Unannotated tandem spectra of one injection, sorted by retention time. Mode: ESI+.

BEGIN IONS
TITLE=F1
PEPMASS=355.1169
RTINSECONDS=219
100.1146 24
114.1282 68
115.1348 8
120.0821 27
121.0978 6
128.1067 5
145.0296 13
160.0751 6
175.1199 19
177.0536 32
179.0869 8
201.1569 5
207.0778 5
220.0990 10
233.1697 11
234.1628 8
235.0712 6
237.0933 7
239.0701 100
240.0752 9
243.1713 5
249.0900 19
250.0947 7
253.0827 17
254.0901 8
263.0705 5
266.0532 14
267.1013 14
277.0800 9
281.0799 83
282.0810 13
293.1281 5
294.0874 11
308.0653 6
308.1047 8
309.1078 13
END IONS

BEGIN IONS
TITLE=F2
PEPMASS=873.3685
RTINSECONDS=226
177.0527 4
433.1756 44
434.1819 11
463.1855 100
464.1887 30
465.1992 4
END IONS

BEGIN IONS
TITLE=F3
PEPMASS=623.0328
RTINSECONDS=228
125.9946 4
269.9369 4
289.9425 10
290.9286 6
291.9378 5
311.9467 5
331.9579 12
351.9612 10
353.9592 4
393.9735 25
413.9820 16
415.9762 17
455.9924 23
457.9912 7
475.9995 21
477.9944 38
478.9909 6
540.0131 100
541.0178 12
558.0250 32
END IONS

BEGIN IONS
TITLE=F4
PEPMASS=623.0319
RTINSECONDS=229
287.9487 4
289.9419 6
331.9538 12
351.9581 7
393.9694 23
395.9655 4
413.9751 11
415.9711 12
455.9872 15
457.9818 6
475.9912 22
477.9878 36
478.9866 4
540.0054 91
541.0059 11
558.0175 29
559.0183 4
623.0316 100
END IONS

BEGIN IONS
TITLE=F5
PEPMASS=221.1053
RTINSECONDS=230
98.9714 4
103.0567 6
117.0395 15
119.0868 4
123.1219 4
133.1023 7
135.0457 10
136.0436 4
145.0319 44
145.1034 8
149.0586 10
152.0698 5
159.1231 12
162.0334 5
163.0420 17
177.0552 100
178.0576 9
179.0579 6
187.1434 4
END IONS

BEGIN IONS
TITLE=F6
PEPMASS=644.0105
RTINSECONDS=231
145.0293 6
147.0450 6
177.0533 10
202.1037 4
259.1262 4
263.1292 4
277.1409 6
278.1425 5
289.1871 9
290.1427 4
303.1183 25
361.1661 6
363.2222 4
367.2083 5
374.2379 5
375.1729 5
387.1789 12
388.6977 7
389.1915 19
390.2115 5
391.2048 100
392.2108 15
393.2148 6
463.1794 4
602.0291 6
622.0327 9
END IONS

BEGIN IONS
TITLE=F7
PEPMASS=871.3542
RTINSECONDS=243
147.0467 3
149.0607 3
175.0419 3
177.0571 20
178.0628 5
207.0667 2
218.1236 3
233.1387 3
247.0963 2
247.1287 3
248.1336 4
266.1544 3
295.0937 3
305.1569 3
325.1170 6
331.1447 2
333.0998 2
349.2000 3
351.0412 2
422.1691 3
440.1931 5
441.2041 2
448.2328 14
449.1671 7
449.2401 4
450.1582 2
463.2003 2
522.2465 2
549.8945 3
589.2504 2
629.2652 2
644.0282 3
688.2310 2
722.3597 3
869.3430 11
871.3549 100
END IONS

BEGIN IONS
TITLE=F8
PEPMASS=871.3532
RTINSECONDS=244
145.0273 1
147.0478 1
177.0545 6
178.0588 1
183.1165 1
186.0909 1
189.0601 1
235.1474 1
248.1317 1
258.1544 1
265.1548 1
271.2042 1
291.1433 1
325.1037 1
351.0968 2
377.2284 1
393.2177 3
426.2110 1
444.1734 1
448.2309 7
449.2249 1
491.1372 1
498.2809 2
499.2744 1
500.3029 1
507.2250 1
513.2839 1
515.3499 1
527.2838 1
608.2155 1
644.0004 1
674.3358 1
856.3273 1
858.3252 1
869.3355 3
871.3543 100
END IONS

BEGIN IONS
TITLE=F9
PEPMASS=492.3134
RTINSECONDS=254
100.1139 16
114.1293 100
115.1329 10
120.0824 6
126.0238 6
175.1166 8
185.1040 5
203.0737 10
217.1203 5
221.0820 26
233.1650 12
235.1327 5
245.1177 10
261.1594 5
263.1293 6
281.1404 5
388.2592 13
389.2605 7
402.2711 7
455.2535 8
END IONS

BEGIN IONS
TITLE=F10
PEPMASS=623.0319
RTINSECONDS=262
287.9433 4
289.9423 7
329.9589 4
331.9535 11
333.9478 4
351.9600 9
353.9559 5
373.9624 5
393.9696 23
395.9670 5
413.9766 14
415.9714 13
455.9876 20
457.9821 6
475.9943 22
477.9893 41
478.9905 5
540.0063 100
541.0074 12
558.0165 31
623.0322 97
END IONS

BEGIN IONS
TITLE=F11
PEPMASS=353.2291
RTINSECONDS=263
102.0941 25
105.0713 21
107.0850 13
120.0860 14
131.0853 11
133.0997 15
145.0515 11
145.1013 11
147.1223 11
159.1161 11
161.0084 10
163.1482 13
165.0617 13
165.1269 13
173.1365 9
177.0528 9
202.1071 17
207.1358 11
213.1644 13
215.1855 11
221.1333 9
221.1686 9
223.1070 9
230.1264 11
233.1555 10
243.1729 10
243.2128 12
244.2113 9
252.1862 11
253.1926 14
257.1889 17
269.1931 12
285.1746 10
307.2260 9
351.2109 12
353.2307 100
END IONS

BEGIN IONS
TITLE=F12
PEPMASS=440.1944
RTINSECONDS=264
117.0351 4
145.0293 28
149.0614 6
177.0555 100
178.0588 10
308.0698 8
325.1086 6
351.0866 11
422.1626 6
END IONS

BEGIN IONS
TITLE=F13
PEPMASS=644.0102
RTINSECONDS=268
114.1304 20
122.0703 5
145.0282 31
147.0437 31
148.0484 6
149.0612 6
167.0829 4
177.0549 100
178.0609 11
218.1350 4
223.1372 5
227.1098 5
227.1445 6
233.1214 5
245.1191 5
261.1169 5
265.1533 5
266.1608 5
289.1989 10
295.1651 4
302.1485 4
307.0981 5
307.1851 8
309.1924 6
323.0954 7
324.0956 11
325.1086 14
351.0825 14
377.2292 17
402.2736 5
411.1895 6
422.1618 6
439.1814 24
489.1579 5
497.1178 5
644.0149 12
END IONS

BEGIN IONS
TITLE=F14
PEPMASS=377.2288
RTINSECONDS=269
99.0457 6
100.1219 9
120.0548 8
131.0501 7
145.0318 6
146.1089 7
147.0474 6
148.0893 5
152.0694 7
157.1041 7
167.1143 6
175.0799 7
177.0546 9
177.1294 6
178.0740 6
191.1379 7
193.0754 6
201.1263 6
202.1019 6
208.1040 5
215.1065 5
215.1434 7
217.0955 8
218.1057 8
231.1572 5
246.0987 7
247.9288 6
255.1710 5
261.1532 6
263.1379 6
311.1706 5
317.3707 6
335.2264 6
375.2143 27
375.2724 6
377.2256 100
END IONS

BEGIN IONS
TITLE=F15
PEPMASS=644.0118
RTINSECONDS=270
117.0352 6
145.0297 29
147.0447 31
148.0489 5
149.0598 10
177.0547 100
178.0582 13
191.1044 4
201.0517 5
291.1637 5
293.1310 5
308.0658 7
323.0933 11
325.0908 10
351.0834 11
376.2161 5
422.1541 4
439.1818 11
440.1919 7
602.0181 5
641.3420 4
END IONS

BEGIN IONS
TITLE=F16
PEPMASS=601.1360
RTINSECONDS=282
145.0289 5
147.0453 6
165.0935 4
177.0555 11
221.1151 4
229.0496 6
241.1211 4
258.0533 43
259.0563 8
271.0622 6
277.1380 11
278.1468 4
300.0267 4
300.0608 51
301.0709 22
302.0786 13
309.0640 4
347.2075 7
348.2227 7
349.2158 7
373.1930 5
440.1965 4
459.2159 6
497.0908 6
515.0954 13
539.0991 5
541.1202 5
557.0416 4
557.1052 35
558.1093 17
559.1172 15
565.1205 5
572.3462 6
599.1208 5
599.5387 11
601.1303 100
END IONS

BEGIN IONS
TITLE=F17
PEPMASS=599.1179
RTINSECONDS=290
119.0851 3
125.0589 3
137.0647 3
140.1387 4
147.0417 6
177.0552 5
191.0709 3
217.1206 4
231.0625 5
251.1334 3
257.0428 3
258.0539 21
259.0588 4
268.2026 3
273.1174 3
300.0630 63
301.0679 14
302.0673 3
310.1184 3
315.1541 3
324.2262 3
391.2482 3
399.2151 4
443.2260 3
498.0893 3
514.0928 4
515.1013 14
556.0635 3
556.1001 7
557.1081 41
558.1116 17
559.1164 4
569.3165 3
597.2513 3
597.3456 3
599.1187 100
END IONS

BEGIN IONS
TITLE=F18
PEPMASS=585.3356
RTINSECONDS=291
123.1162 11
159.0683 7
177.0542 11
202.1047 11
216.1234 100
217.1259 18
242.1343 8
371.2187 7
END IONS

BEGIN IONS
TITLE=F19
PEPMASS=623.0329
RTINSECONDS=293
287.9482 4
289.9436 5
290.9289 4
291.9418 4
329.9588 4
331.9533 10
351.9608 6
353.9569 4
393.9704 21
413.9766 14
415.9713 13
455.9861 18
457.9865 6
475.9926 21
477.9885 37
478.9845 5
540.0053 94
541.0078 11
558.0161 32
623.0317 100
END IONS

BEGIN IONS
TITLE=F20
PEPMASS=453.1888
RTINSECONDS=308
95.0826 4
133.1062 8
135.0820 4
140.1447 4
149.0613 6
149.1315 4
167.1062 4
175.0796 4
175.1407 3
179.1080 3
181.1256 3
193.1195 3
203.1103 3
209.1271 5
215.1447 5
221.0786 4
223.1389 7
225.1700 4
237.0493 3
237.1403 3
239.1730 3
249.0702 4
249.1166 3
268.1592 4
294.2277 3
295.1673 3
319.1116 12
320.1043 5
323.1848 3
335.1950 4
349.1304 3
376.2550 4
410.2930 3
411.2206 3
439.3029 3
453.1879 100
END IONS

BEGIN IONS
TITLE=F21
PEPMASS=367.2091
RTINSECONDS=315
170.1204 4
195.1009 5
196.1345 4
205.1207 8
207.0984 100
208.1035 16
221.1145 12
224.1280 7
242.1414 8
333.2037 6
END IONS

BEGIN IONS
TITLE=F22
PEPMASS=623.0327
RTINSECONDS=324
269.9376 4
289.9434 5
331.9542 11
351.9594 9
353.9574 4
393.9717 23
413.9776 13
415.9746 13
455.9888 18
457.9836 6
475.9941 18
477.9911 38
540.0071 97
541.0097 12
558.0165 31
623.0350 100
END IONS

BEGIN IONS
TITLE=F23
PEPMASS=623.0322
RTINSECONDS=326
269.9374 4
289.9438 8
331.9532 13
333.9466 5
351.9597 9
353.9577 5
373.9655 5
393.9698 29
413.9759 16
415.9726 15
455.9869 22
457.9809 7
475.9917 24
477.9872 37
478.9823 5
540.0053 100
541.0103 11
558.0149 38
623.0308 96
END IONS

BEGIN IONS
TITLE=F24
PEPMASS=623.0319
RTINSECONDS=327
289.9416 6
291.9377 4
311.9459 5
331.9526 10
351.9604 8
353.9567 5
393.9704 19
413.9761 13
415.9719 13
455.9858 17
457.9840 4
475.9938 22
477.9886 38
478.9849 4
540.0065 100
541.0081 11
558.0175 29
559.0201 4
623.0328 89
END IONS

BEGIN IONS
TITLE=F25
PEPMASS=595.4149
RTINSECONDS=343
110.0689 5
169.1354 20
183.1489 28
185.1352 7
188.1461 5
197.1286 100
198.1313 12
201.1592 37
211.1426 26
223.1436 5
255.1639 5
270.1442 10
282.2167 7
300.0719 6
309.2308 6
310.2112 74
311.2125 15
324.2275 28
368.2682 5
391.2561 4
395.2621 37
409.2771 13
410.2755 6
436.7559 4
486.2598 5
559.4052 4
581.4306 5
584.3604 5
592.3832 5
593.3594 7
END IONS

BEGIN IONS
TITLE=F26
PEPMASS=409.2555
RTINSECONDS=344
97.0304 10
105.0753 7
107.0541 5
111.0566 5
113.0233 8
153.0467 8
155.0899 5
156.0425 10
157.0973 7
167.0689 6
169.0473 63
170.0519 12
183.0654 23
183.1214 6
187.1500 8
197.0756 9
198.0809 6
209.0914 5
209.1159 19
210.1222 6
211.0943 11
217.0742 5
225.1119 30
226.1090 13
239.1245 9
263.1568 5
277.2376 6
279.1614 8
280.1628 100
281.1635 11
282.1711 7
321.1641 20
363.2065 5
379.2101 8
397.2191 11
409.2496 6
END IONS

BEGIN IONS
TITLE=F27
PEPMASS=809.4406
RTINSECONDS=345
128.0708 7
257.1137 88
258.1175 10
266.1527 4
284.1603 12
328.1871 15
356.1819 100
357.1864 15
369.2136 15
370.2002 9
441.2340 54
442.2429 12
455.2545 5
END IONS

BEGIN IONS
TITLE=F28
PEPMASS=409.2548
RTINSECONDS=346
156.0396 5
169.0475 20
177.1300 6
183.0656 7
225.1076 5
280.1682 8
281.1356 6
293.1752 6
321.1681 100
322.1718 25
END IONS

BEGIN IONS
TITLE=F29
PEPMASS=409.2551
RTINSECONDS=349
140.0696 5
169.0475 5
251.1216 4
281.1347 74
282.1470 7
321.1667 100
322.1696 15
END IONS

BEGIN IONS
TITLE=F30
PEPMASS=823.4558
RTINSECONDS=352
142.0856 11
257.1135 12
266.1505 5
271.1280 97
272.1309 13
284.1599 19
314.1716 4
342.2023 11
356.1774 5
369.2115 21
370.1975 100
371.1994 21
372.2062 4
455.2487 62
456.2512 13
END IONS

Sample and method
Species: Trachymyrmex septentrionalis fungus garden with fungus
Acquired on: maXis
Study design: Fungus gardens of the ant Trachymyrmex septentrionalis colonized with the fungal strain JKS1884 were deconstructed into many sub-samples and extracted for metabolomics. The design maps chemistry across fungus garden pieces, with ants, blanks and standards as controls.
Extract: dichloromethane-methanol 2:1
Material: fungus garden
Strain: JKS1884
Method: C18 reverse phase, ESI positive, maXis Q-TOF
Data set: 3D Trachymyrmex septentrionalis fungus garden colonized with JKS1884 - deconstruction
